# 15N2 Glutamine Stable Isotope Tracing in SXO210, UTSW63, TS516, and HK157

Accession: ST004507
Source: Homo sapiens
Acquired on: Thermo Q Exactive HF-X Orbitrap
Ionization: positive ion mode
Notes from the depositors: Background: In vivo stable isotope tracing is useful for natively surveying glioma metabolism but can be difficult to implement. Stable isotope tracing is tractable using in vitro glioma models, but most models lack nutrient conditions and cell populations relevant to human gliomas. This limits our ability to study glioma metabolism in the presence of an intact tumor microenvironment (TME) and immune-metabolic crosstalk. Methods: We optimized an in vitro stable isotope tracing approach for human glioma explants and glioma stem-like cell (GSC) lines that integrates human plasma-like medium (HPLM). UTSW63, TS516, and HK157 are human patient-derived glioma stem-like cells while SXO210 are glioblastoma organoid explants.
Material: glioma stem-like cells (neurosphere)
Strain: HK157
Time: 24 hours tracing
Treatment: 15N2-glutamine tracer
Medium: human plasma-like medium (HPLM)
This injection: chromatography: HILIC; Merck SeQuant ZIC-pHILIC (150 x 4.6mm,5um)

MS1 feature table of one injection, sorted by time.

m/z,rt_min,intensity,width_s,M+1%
164.092,15.46,1.5e5,20,-
249.058,15.46,1.4e5,10,-
224.822,15.46,1.1e5,13,-
116.070,15.46,1.1e5,12,-
221.145,15.46,1.1e5,8,-
101.060,15.46,9.8e4,16,-
90.055,15.46,9.7e4,8,-
210.011,15.46,8.1e4,12,-
160.901,15.46,7.9e4,9,-
250.055,15.46,5.1e4,13,-
124.039,15.46,4.7e4,6,-
171.138,15.46,3.9e4,20,-
251.095,15.46,3.7e4,12,-
221.067,15.46,3.6e4,17,-
156.974,15.46,3.4e4,14,-
329.165,15.46,3.3e4,13,-
77.618,15.46,3.0e4,16,-
86.096,15.46,2.8e4,8,-
299.061,15.48,3.5e5,14,-
240.094,15.48,3.0e5,50,-
224.063,15.48,2.0e5,10,-
187.037,15.48,1.3e5,9,-
311.944,15.48,1.3e5,9,-
123.055,15.48,1.2e5,13,-
155.990,15.48,1.2e5,8,-
269.018,15.48,1.1e5,7,-
224.820,15.48,1.0e5,17,-
322.077,15.48,1.0e5,8,-
170.096,15.48,9.4e4,7,-
76.039,15.48,8.9e4,8,-
85.028,15.48,8.9e4,10,-
308.090,15.48,8.7e4,8,-
133.086,15.48,7.7e4,18,-
449.113,15.48,6.8e4,8,-
353.026,15.48,6.4e4,8,-
73.065,15.48,6.3e4,18,-
99.055,15.48,6.1e4,12,-
121.007,15.48,6.1e4,12,-
127.112,15.48,5.7e4,9,-
263.087,15.48,5.6e4,10,-
97.065,15.48,5.4e4,14,-
295.197,15.48,5.3e4,13,-
99.080,15.48,4.7e4,15,-
119.039,15.48,4.6e4,10,-
199.180,15.48,4.3e4,12,-
300.861,15.48,4.3e4,6,-
218.042,15.48,4.0e4,9,-
187.126,15.48,3.7e4,16,-
129.091,15.48,3.7e4,10,-
98.060,15.48,3.6e4,17,-
252.048,15.48,3.5e4,15,-
189.091,15.48,3.2e4,16,-
203.106,15.48,3.2e4,13,-
216.011,15.48,3.0e4,6,-
189.073,15.48,2.7e4,9,-
77.572,15.48,2.6e4,20,-
147.065,15.50,2.6e5,16,-
102.013,15.50,2.1e5,9,-
227.022,15.50,1.5e5,34,-
104.070,15.50,1.5e5,12,-
213.098,15.50,1.1e5,12,-
86.060,15.50,1.0e5,6,-
359.028,15.50,9.0e4,10,-
75.055,15.50,7.9e4,12,-
95.060,15.50,6.9e4,10,-
298.103,15.50,6.5e4,14,-
90.037,15.50,6.4e4,21,-
102.055,15.50,5.7e4,10,-
121.065,15.50,5.5e4,12,-
224.084,15.50,5.5e4,20,-
211.008,15.50,5.5e4,13,-
115.073,15.50,4.3e4,10,-
113.059,15.50,3.9e4,14,-
88.050,15.50,3.8e4,9,-
365.106,15.50,3.6e4,6,-
115.076,15.50,3.6e4,18,-
143.039,15.52,2.6e5,6,-
88.076,15.52,2.6e5,12,-
234.077,15.52,2.2e5,9,-
143.106,15.52,2.1e5,13,-
318.938,15.52,1.7e5,8,-
334.911,15.52,1.4e5,9,-
202.068,15.52,1.3e5,8,-
93.021,15.52,1.0e5,12,-
131.081,15.52,1.0e5,12,-
98.975,15.52,8.2e4,10,-
215.016,15.52,7.8e4,9,-
102.997,15.52,7.1e4,13,-
350.884,15.52,6.3e4,5,-
256.983,15.52,6.0e4,10,-
100.039,15.52,5.2e4,10,-
147.113,15.52,4.4e4,15,-
106.086,15.52,4.3e4,13,-
208.118,15.52,4.2e4,14,-
113.243,15.52,2.8e4,10,-
